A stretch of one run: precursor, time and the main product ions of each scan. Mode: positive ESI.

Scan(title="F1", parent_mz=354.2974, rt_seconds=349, msms=[(159.066,45),(172.075,100),(173.075,21),(177.175,19),(198.091,16),(242.164,19),(282.242,23),(312.221,22),(324.342,23),(352.259,28)])

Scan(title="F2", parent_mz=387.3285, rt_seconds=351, msms=[(69.073,3),(81.070,7),(85.105,5),(93.072,3),(95.084,4),(97.068,12),(107.087,12),(109.106,4),(119.063,4),(135.120,4),(153.130,13),(154.137,7),(163.151,26),(171.141,8),(181.160,22),(229.055,3),(269.308,4),(286.185,4),(324.330,100),(325.330,22),(326.349,4),(327.345,5),(348.301,4)])

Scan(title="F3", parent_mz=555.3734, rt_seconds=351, msms=[(169.052,7),(181.150,3),(187.061,12),(211.132,72),(212.136,14),(221.156,3),(239.165,21),(283.268,6),(284.269,4),(288.194,3),(289.212,4),(297.289,3),(311.692,3),(353.171,3),(357.189,74),(358.196,23),(385.218,25),(386.221,6),(409.296,100),(410.297,33),(461.270,3),(533.639,4),(541.382,3)])

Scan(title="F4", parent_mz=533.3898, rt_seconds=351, msms=[(81.069,3),(85.068,3),(95.088,7),(97.067,7),(107.088,6),(109.106,5),(111.078,4),(111.115,8),(121.103,9),(125.099,9),(127.131,3),(135.120,34),(139.111,3),(143.112,6),(153.131,85),(154.132,18),(163.151,67),(164.154,3),(171.141,47),(172.150,4),(181.162,100),(182.167,8),(199.174,47),(200.180,9)])

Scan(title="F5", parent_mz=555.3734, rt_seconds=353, msms=[(123.113,18),(168.982,14),(172.095,11),(187.063,14),(193.120,8),(211.134,93),(212.141,12),(229.142,13),(239.163,17),(249.136,13),(283.267,11),(284.258,14),(298.180,11),(299.204,8),(301.129,8),(335.747,8),(340.316,34),(341.325,8),(354.335,11),(357.185,82),(358.195,25),(360.200,10),(365.969,8),(385.220,31),(391.153,13),(409.295,100),(410.287,18),(411.285,10),(436.225,11),(453.106,10),(469.298,9),(469.409,12),(487.758,9),(497.278,9),(535.332,10),(553.409,8)])

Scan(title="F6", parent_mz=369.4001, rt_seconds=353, msms=[(83.063,3),(156.982,3),(270.239,3),(272.164,5),(324.328,100),(325.333,26),(326.330,8)])

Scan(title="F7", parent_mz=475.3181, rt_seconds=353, msms=[(192.147,12),(193.138,15),(205.098,7),(250.955,5),(251.047,100),(252.050,15),(269.099,7),(281.161,8),(296.246,8),(305.187,8),(307.110,78),(308.107,13),(310.118,9),(336.155,9),(363.174,88),(364.164,20),(365.189,8),(381.186,11),(382.192,8),(472.341,8),(473.353,12)])

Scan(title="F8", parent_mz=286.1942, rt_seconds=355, msms=[(133.048,4),(146.063,15),(147.060,4),(158.054,7),(161.867,7),(165.062,7),(166.070,5),(173.084,10),(174.066,7),(175.063,60),(175.136,6),(176.073,8),(177.081,6),(186.056,100),(187.065,7),(188.075,7),(189.084,12),(192.085,9),(199.064,6),(200.073,6),(201.094,9),(202.088,7),(214.112,6),(215.094,7),(216.161,5),(231.182,7),(244.131,6),(268.158,7),(284.215,5)])

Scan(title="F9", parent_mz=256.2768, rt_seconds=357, msms=[(88.079,60),(93.072,34),(97.112,34),(102.092,45),(107.085,41),(116.112,100),(130.123,38),(142.123,64),(158.159,62),(163.151,41),(186.048,74),(189.084,36),(229.199,59),(239.177,40)])

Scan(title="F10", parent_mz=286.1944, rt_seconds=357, msms=[(146.067,8),(147.070,10),(158.062,7),(159.047,5),(160.080,7),(162.058,7),(170.061,7),(173.084,5),(174.053,6),(175.066,48),(176.073,7),(184.070,11),(186.057,100),(187.060,6),(188.076,19),(189.058,5),(198.094,6),(200.071,11),(212.113,6),(243.136,6),(284.172,6),(284.333,6)])

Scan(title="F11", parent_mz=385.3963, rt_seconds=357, msms=[(162.062,3),(189.049,4),(189.172,4),(249.166,3),(286.196,4),(324.332,100),(325.330,12),(378.983,5),(382.348,4),(383.356,4)])

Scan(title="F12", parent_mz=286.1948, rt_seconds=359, msms=[(117.055,9),(119.077,9),(146.069,5),(147.068,11),(162.054,10),(174.049,6),(175.066,100),(176.058,10),(184.070,6),(186.056,82),(187.063,12),(188.071,53),(189.076,14),(198.094,8),(199.064,6),(202.096,30),(214.085,22),(240.144,10),(243.087,11),(270.176,11)])

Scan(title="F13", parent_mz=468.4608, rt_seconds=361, msms=[(85.068,7),(102.092,5),(123.117,8),(144.143,8),(185.196,8),(195.100,6),(217.193,7),(233.153,8),(237.229,8),(257.270,7),(311.300,27),(312.295,13),(313.291,8),(328.329,18),(329.324,9),(347.182,5),(366.689,6),(368.355,100),(369.363,20),(370.400,5),(393.298,8),(394.361,6),(412.374,6)])

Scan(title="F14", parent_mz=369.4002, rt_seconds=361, msms=[(85.103,4),(153.125,5),(162.127,7),(189.076,5),(201.870,6),(204.159,4),(228.187,5),(268.262,7),(276.170,7),(324.325,100),(325.329,42),(367.250,6)])

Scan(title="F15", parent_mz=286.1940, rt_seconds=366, msms=[(61.964,8),(78.042,18),(83.092,6),(146.063,14),(147.074,25),(162.062,9),(172.087,7),(174.057,10),(175.063,59),(186.055,100),(187.064,20),(188.071,21),(189.080,25),(196.080,15),(197.216,7),(200.076,14),(201.083,7),(202.086,17),(214.085,6),(216.086,7),(261.241,8),(268.158,7),(274.183,8)])

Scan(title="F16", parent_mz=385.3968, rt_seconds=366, msms=[(81.071,9),(163.155,8),(231.143,7),(251.172,7),(252.123,9),(294.121,7),(324.326,100),(325.002,4),(325.328,14),(326.323,7),(368.399,5),(382.353,8)])

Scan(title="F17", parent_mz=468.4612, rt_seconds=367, msms=[(81.065,5),(84.099,11),(102.096,15),(123.123,7),(135.121,6),(139.114,6),(159.097,8),(168.105,8),(207.065,6),(256.268,5),(259.174,6),(311.294,69),(312.301,11),(328.318,30),(357.241,7),(368.351,100),(369.357,32),(439.250,7),(450.431,6)])

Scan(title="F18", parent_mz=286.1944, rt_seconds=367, msms=[(89.058,8),(107.091,8),(130.065,10),(146.066,14),(147.068,18),(148.072,11),(162.056,15),(175.066,32),(176.072,12),(177.029,15),(184.086,11),(186.057,100),(187.065,19),(188.071,33),(189.075,22),(198.102,10),(199.063,11),(200.099,9),(202.087,11),(203.085,11),(214.131,9),(244.140,9)])

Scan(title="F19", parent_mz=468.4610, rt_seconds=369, msms=[(83.087,4),(84.077,8),(102.107,8),(219.047,4),(311.293,50),(312.296,15),(328.323,28),(329.325,5),(340.317,4),(368.354,100),(368.655,4),(369.349,17),(370.353,12),(394.374,7),(407.442,7),(412.462,4),(452.292,6)])

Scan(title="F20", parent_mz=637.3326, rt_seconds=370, msms=[(119.098,12),(147.118,9),(148.127,7),(159.073,8),(213.116,10),(227.052,7),(239.051,5),(242.987,12),(255.239,8),(283.109,7),(283.216,8),(295.109,10),(297.245,7),(311.297,7),(313.358,11),(321.249,6),(337.021,71),(339.036,7),(355.029,7),(368.350,8),(393.089,41),(395.095,6),(411.104,6),(457.307,9),(469.120,6),(525.187,36),(526.183,18),(581.248,100),(582.240,37),(583.234,6)])

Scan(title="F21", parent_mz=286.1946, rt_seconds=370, msms=[(130.072,13),(132.042,9),(146.066,31),(147.071,38),(158.062,15),(162.067,10),(167.140,14),(173.083,8),(173.167,8),(174.059,24),(175.067,81),(176.073,9),(184.087,10),(186.056,100),(187.061,8),(188.072,38),(189.084,22),(200.072,27),(201.081,26),(202.088,14),(214.092,11),(215.094,10),(231.220,10),(243.255,9),(284.333,12)])

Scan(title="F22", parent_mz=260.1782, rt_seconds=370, msms=[(146.068,16),(147.066,10),(172.079,12),(175.065,100),(186.051,11),(228.129,11),(258.160,12)])

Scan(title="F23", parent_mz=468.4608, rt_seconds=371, msms=[(81.066,7),(84.083,7),(85.068,8),(102.096,8),(123.124,9),(128.103,6),(139.092,7),(228.092,6),(233.120,6),(287.146,7),(310.309,5),(311.299,100),(312.299,15),(323.184,5),(328.323,52),(329.331,6),(335.164,6),(354.346,9),(356.352,7),(368.350,69),(369.353,24),(374.012,5),(377.311,8),(424.261,7),(466.308,6),(466.536,5)])

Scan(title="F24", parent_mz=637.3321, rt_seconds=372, msms=[(141.076,6),(145.094,6),(147.124,14),(159.122,5),(216.105,6),(227.053,7),(239.053,6),(260.977,4),(273.994,8),(286.180,8),(288.201,5),(295.125,8),(304.209,9),(307.117,6),(331.022,6),(337.025,62),(338.099,6),(341.259,6),(351.998,6),(379.170,5),(381.271,4),(385.251,5),(393.091,35),(394.106,11),(409.323,5),(413.072,6),(469.103,14),(470.129,5),(495.418,6),(525.182,33),(526.185,4),(581.242,100),(582.237,18),(583.248,9),(602.579,5)])

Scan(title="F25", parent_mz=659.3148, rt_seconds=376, msms=[(217.043,69),(226.074,94),(230.108,91),(261.262,54),(314.217,57),(383.127,66),(391.161,94),(392.186,57),(394.101,60),(398.168,83),(504.668,60),(582.225,69),(614.465,100)])

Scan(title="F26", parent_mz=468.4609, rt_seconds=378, msms=[(81.066,7),(85.068,6),(102.096,8),(123.124,6),(128.103,6),(133.107,5),(159.082,5),(163.999,5),(202.043,4),(207.212,7),(223.208,7),(309.310,8),(311.299,76),(312.298,32),(313.295,5),(328.324,16),(347.016,4),(368.355,100),(369.356,25),(395.273,5),(396.364,4),(400.358,4),(423.263,6),(423.460,5),(466.320,4)])

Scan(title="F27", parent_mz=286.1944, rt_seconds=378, msms=[(93.060,10),(132.064,7),(133.048,9),(146.057,10),(147.069,10),(148.080,8),(156.049,7),(159.069,11),(174.060,23),(175.064,68),(176.065,15),(185.083,8),(186.059,100),(187.056,29),(188.070,32),(189.082,13),(200.063,17),(201.084,10),(202.094,22),(268.169,10),(272.202,9),(273.192,9)])

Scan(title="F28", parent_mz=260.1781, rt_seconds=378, msms=[(97.087,29),(146.070,19),(172.070,16),(175.065,100),(176.073,52),(188.071,46),(189.084,17),(244.171,19),(258.159,13)])

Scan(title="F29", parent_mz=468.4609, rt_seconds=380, msms=[(85.065,8),(102.092,11),(128.117,4),(129.985,5),(155.167,4),(176.073,4),(184.174,6),(200.208,4),(205.199,5),(267.272,6),(311.295,80),(312.299,17),(328.321,16),(329.331,5),(347.301,4),(368.355,100),(369.355,20),(370.254,4),(370.360,4),(425.301,5),(432.877,7),(436.398,4),(448.383,4),(465.385,4),(466.430,5),(466.816,4)])

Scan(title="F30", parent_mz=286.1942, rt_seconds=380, msms=[(81.066,11),(130.072,24),(146.061,46),(147.089,13),(159.074,11),(162.062,15),(174.061,32),(175.069,73),(176.068,12),(178.049,12),(184.078,13),(186.058,100),(187.065,41),(188.074,42),(189.084,10),(191.035,20),(200.077,26),(201.077,30),(213.172,15),(214.085,17),(216.107,10),(217.146,19),(230.156,13),(258.150,12),(271.183,10),(272.204,28),(273.213,44),(284.305,24)])

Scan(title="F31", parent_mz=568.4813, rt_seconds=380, msms=[(123.124,7),(163.045,7),(182.095,7),(189.163,6),(242.153,5),(270.194,8),(284.279,5),(286.181,12),(288.215,5),(295.292,9),(296.213,6),(301.214,6),(311.296,34),(312.175,6),(312.308,13),(313.220,13),(325.226,5),(328.321,12),(366.243,4),(368.357,100),(369.364,69),(370.360,7),(394.373,6),(453.295,7),(525.438,5),(565.324,5)])

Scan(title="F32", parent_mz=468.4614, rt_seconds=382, msms=[(84.077,11),(95.094,3),(97.105,5),(102.093,22),(123.117,7),(145.102,4),(149.129,3),(161.017,6),(165.955,4),(171.127,5),(211.065,4),(229.161,4),(237.112,3),(238.134,4),(286.174,4),(311.300,68),(312.293,4),(313.291,6),(326.296,4),(328.326,12),(329.329,5),(354.333,5),(355.342,4),(368.261,3),(368.356,100),(369.360,30),(370.372,4),(387.318,8),(414.406,3),(447.452,5),(460.462,4),(465.309,5)])

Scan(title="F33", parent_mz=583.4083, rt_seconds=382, msms=[(102.092,20),(115.043,19),(134.064,17),(187.057,16),(211.097,24),(217.155,17),(233.115,16),(239.164,54),(240.164,16),(269.182,16),(270.191,17),(286.186,100),(288.216,12),(298.224,16),(300.153,16),(301.217,12),(311.292,34),(326.307,13),(357.181,16),(368.355,88),(369.360,27),(382.354,14),(385.227,27),(386.231,26),(395.375,17),(414.283,14),(421.312,20),(428.235,14),(437.324,37),(438.339,12),(439.332,16),(495.304,13),(522.360,13),(525.278,21),(547.479,12),(548.299,15)])

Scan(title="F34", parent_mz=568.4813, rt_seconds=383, msms=[(123.116,27),(128.110,4),(209.116,6),(214.086,5),(241.153,6),(274.183,11),(277.263,7),(286.174,7),(288.270,8),(294.057,3),(295.062,8),(298.290,6),(311.291,71),(312.306,12),(313.220,5),(328.328,10),(337.173,6),(353.302,5),(368.357,100),(369.356,27),(370.373,7),(385.263,6),(394.374,14),(395.362,5),(450.446,6)])

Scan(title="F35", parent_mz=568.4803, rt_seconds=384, msms=[(81.077,5),(102.094,5),(128.105,5),(140.048,3),(172.087,5),(216.105,3),(231.182,4),(248.986,5),(255.301,4),(265.275,5),(266.044,3),(270.187,4),(292.266,3),(294.062,13),(300.938,3),(310.073,4),(311.297,26),(312.213,3),(326.307,4),(327.045,3),(328.329,9),(341.353,3),(367.923,3),(368.355,100),(369.358,27),(380.313,3),(394.362,3),(463.270,3),(481.444,3),(509.332,4),(525.103,3),(565.431,5)])

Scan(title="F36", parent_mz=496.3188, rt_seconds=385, msms=[(190.868,86),(195.100,67),(197.082,56),(303.164,53),(325.192,58),(345.238,100),(363.231,61),(404.437,56),(422.346,53),(441.352,61),(479.446,64),(481.444,72),(492.429,58),(493.278,75)])

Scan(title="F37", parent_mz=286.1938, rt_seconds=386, msms=[(145.048,12),(146.063,18),(147.066,8),(158.158,8),(159.069,12),(174.053,10),(175.064,62),(176.073,10),(184.078,7),(186.057,100),(188.074,31),(192.005,8),(199.104,9),(200.077,13),(201.085,12),(202.088,15),(203.086,11),(210.094,11),(216.104,9),(242.243,7),(272.202,18),(284.298,29)])

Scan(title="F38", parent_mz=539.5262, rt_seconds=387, msms=[(97.105,6),(121.109,6),(125.098,13),(128.110,6),(129.129,7),(135.118,6),(150.135,7),(153.133,6),(165.168,5),(173.159,6),(178.168,7),(181.176,5),(192.208,8),(224.238,5),(226.093,6),(231.104,5),(239.241,5),(247.241,11),(254.161,6),(257.249,19),(258.255,11),(264.266,6),(265.259,30),(275.267,8),(285.247,8),(327.263,5),(340.293,5),(393.223,5),(425.416,6),(435.227,4),(446.401,6),(496.293,100),(497.295,24),(498.299,14),(522.404,5),(524.416,5)])

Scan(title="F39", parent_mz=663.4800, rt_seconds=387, msms=[(147.120,9),(188.078,16),(280.071,12),(283.313,11),(307.032,11),(308.011,10),(316.140,11),(326.295,9),(327.071,15),(327.235,11),(333.976,18),(345.190,16),(365.250,11),(379.284,9),(381.286,23),(383.143,29),(383.307,17),(384.148,21),(388.246,12),(400.409,15),(409.284,9),(439.204,100),(440.207,20),(495.263,85),(496.274,33),(513.367,9),(516.042,12),(551.319,43),(552.331,51),(553.319,16),(591.985,16),(607.384,19),(608.374,11),(613.516,13),(617.469,9),(621.499,11)])

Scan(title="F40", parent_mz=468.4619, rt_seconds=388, msms=[(84.083,6),(85.067,6),(88.080,4),(102.093,6),(123.110,4),(128.117,4),(137.137,5),(155.183,5),(172.121,8),(173.125,5),(184.182,4),(211.102,5),(267.282,4),(311.294,75),(312.303,15),(326.319,3),(328.320,23),(329.328,6),(330.318,4),(341.765,6),(368.355,100),(368.745,4),(369.355,26),(370.358,8),(412.384,4),(425.285,4),(450.437,3),(466.444,4)])

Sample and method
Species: Pseudomonas aeruginosa
Instrument: microTOF LC
Run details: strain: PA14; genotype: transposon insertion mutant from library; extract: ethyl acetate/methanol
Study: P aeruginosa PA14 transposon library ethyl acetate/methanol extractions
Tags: proteomics
